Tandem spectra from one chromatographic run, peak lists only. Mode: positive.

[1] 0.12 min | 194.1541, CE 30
98.0600 (14), 104.0706 (13), 135.0442 (41), 194.1541 (999)

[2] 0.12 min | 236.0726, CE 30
104.0707 (999), 133.1039 (127), 135.0838 (45), 141.0007 (39), 171.1198 (164), 217.8292 (44), 217.8503 (40), 219.0477 (415), 224.9212 (30), 236.0725 (107)

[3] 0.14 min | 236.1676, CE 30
104.0707 (999), 133.1043 (129), 135.0837 (98), 141.0007 (88), 171.1199 (179), 219.0477 (454), 236.1680 (440)

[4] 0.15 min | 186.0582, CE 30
93.0576 (11), 106.0653 (63), 168.0478 (21), 186.0583 (999)

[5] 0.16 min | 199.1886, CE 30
74.0964 (16), 80.9481 (9), 199.1888 (999)

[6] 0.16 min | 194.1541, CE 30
98.0603 (17), 104.0706 (15), 135.0442 (42), 194.1541 (999)

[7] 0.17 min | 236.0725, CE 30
90.9768 (39), 104.0707 (999), 133.1039 (136), 135.0836 (54), 141.0005 (165), 171.1201 (179), 217.8383 (51), 219.0476 (544), 236.0716 (128)

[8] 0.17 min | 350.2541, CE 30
105.0730 (91), 109.0314 (39), 133.1045 (430), 135.0833 (130), 143.0891 (152), 171.1201 (999), 218.1570 (107), 350.2538 (342)

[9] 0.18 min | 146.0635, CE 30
88.5995 (953), 94.9792 (999), 97.8090 (838), 109.1450 (936), 115.7472 (962), 137.4841 (974)

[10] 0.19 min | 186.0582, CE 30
93.0573 (11), 106.0653 (59), 168.0477 (19), 186.0583 (999)

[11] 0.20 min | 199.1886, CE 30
74.0965 (14), 80.9479 (8), 199.1888 (999)

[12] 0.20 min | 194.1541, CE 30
98.0603 (20), 104.0706 (12), 129.0728 (8), 135.0442 (39), 194.1541 (999)

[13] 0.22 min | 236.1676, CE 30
104.0707 (999), 110.9784 (31), 133.1041 (161), 135.0831 (47), 141.0006 (137), 171.1199 (176), 217.2661 (107), 219.0480 (599), 236.1682 (496)

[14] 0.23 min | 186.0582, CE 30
93.0572 (11), 106.0653 (61), 168.0477 (20), 186.0582 (999)

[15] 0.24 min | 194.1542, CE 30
98.0601 (13), 104.0709 (16), 135.0440 (47), 194.1541 (999)

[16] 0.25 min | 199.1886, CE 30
74.0965 (18), 80.9478 (9), 199.1888 (999)

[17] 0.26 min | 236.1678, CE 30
104.0707 (999), 105.0731 (32), 117.8465 (32), 133.1042 (64), 141.0002 (107), 171.1201 (207), 219.0474 (365), 219.1904 (37), 236.1676 (447)

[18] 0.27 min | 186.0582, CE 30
93.0575 (10), 106.0653 (63), 168.0476 (19), 186.0582 (999)

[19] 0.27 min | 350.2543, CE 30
105.0731 (186), 109.0315 (50), 133.1045 (556), 135.0834 (130), 143.0892 (193), 171.1202 (999), 217.2759 (46), 218.1572 (168), 350.2552 (253)

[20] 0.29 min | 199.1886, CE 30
74.0966 (15), 80.9478 (8), 199.1889 (999)

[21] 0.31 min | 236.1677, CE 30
104.0707 (999), 133.1045 (105), 135.0833 (50), 141.0007 (117), 159.0842 (31), 171.1198 (175), 219.0477 (509), 236.1683 (411)

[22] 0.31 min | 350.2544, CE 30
105.0731 (135), 109.0320 (47), 115.0944 (35), 133.1045 (531), 135.0837 (95), 143.0895 (152), 171.1202 (999), 218.1572 (142), 350.2545 (300)

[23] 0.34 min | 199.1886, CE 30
74.0965 (15), 80.9479 (9), 199.1889 (999)

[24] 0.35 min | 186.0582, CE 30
93.0574 (11), 106.0653 (59), 168.0476 (20), 186.0583 (999)

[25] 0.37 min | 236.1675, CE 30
104.0707 (999), 105.0732 (54), 133.1045 (178), 135.0834 (65), 141.0008 (71), 171.1198 (218), 219.0476 (438), 226.2131 (31), 236.1681 (577)

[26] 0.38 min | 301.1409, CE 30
106.0655 (336), 107.9669 (999), 283.1354 (283)

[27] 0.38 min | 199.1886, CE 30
74.0965 (15), 199.1888 (999)

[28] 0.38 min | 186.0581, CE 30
93.0575 (14), 106.0653 (70), 168.0476 (20), 186.0582 (999)

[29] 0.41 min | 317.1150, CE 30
131.1252 (272), 167.1538 (228), 220.7461 (217), 317.1124 (999)

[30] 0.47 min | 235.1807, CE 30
86.0965 (999), 235.1808 (383)

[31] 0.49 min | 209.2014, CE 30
127.1231 (60), 209.2014 (999)

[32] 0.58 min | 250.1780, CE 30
220.2511 (7), 250.1780 (999)

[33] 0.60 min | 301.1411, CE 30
106.0649 (12), 130.0588 (8), 187.9710 (7), 215.2240 (7), 218.0381 (7), 301.1434 (999)

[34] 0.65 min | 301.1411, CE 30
82.9449 (8), 107.0682 (8), 168.9125 (7), 215.7785 (34), 301.1435 (999)

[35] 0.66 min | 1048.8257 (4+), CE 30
70.0653 (715), 72.0809 (550), 86.0965 (641), 120.0809 (667), 169.0972 (252), 183.1496 (533), 211.1441 (576), 270.1821 (311), 310.2127 (268), 342.1124 (264), 360.1224 (632), 367.2346 (340), 445.2424 (195), 480.3184 (243), 507.1921 (293), 753.2877 (203), 866.3723 (999), 867.3699 (466), 928.5430 (368), 928.8757 (543), 929.2031 (407), 1029.5837 (382), 1030.0883 (383), 1030.5791 (198), 1103.1196 (396), 1103.6141 (419), 1104.1198 (284), 1109.9656 (227), 1110.3007 (274), 1152.6587 (203), 1153.1494 (269), 1237.7074 (375), 1238.2074 (552), 1238.7006 (358), 1392.7897 (412), 1393.2915 (327)

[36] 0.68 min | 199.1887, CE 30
74.0966 (18), 84.9599 (25), 199.1889 (999)

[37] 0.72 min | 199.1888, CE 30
74.0967 (13), 84.9599 (29), 100.0755 (8), 199.1889 (999)

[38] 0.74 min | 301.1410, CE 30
86.9593 (8), 106.0652 (8), 165.9092 (9), 219.1547 (11), 301.1433 (999)

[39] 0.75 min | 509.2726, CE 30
219.1624 (8), 509.2729 (999)

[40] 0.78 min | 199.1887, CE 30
74.0965 (16), 84.9597 (21), 199.1889 (999)

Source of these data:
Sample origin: Arabidopsis thaliana
Mass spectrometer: Thermo Q Exactive HF hybrid Orbitrap
Method: lipidomics, CSH C18, positive mode
Material: plant tissue
Project: Arabidopsis Nit1 knockout metabolomics
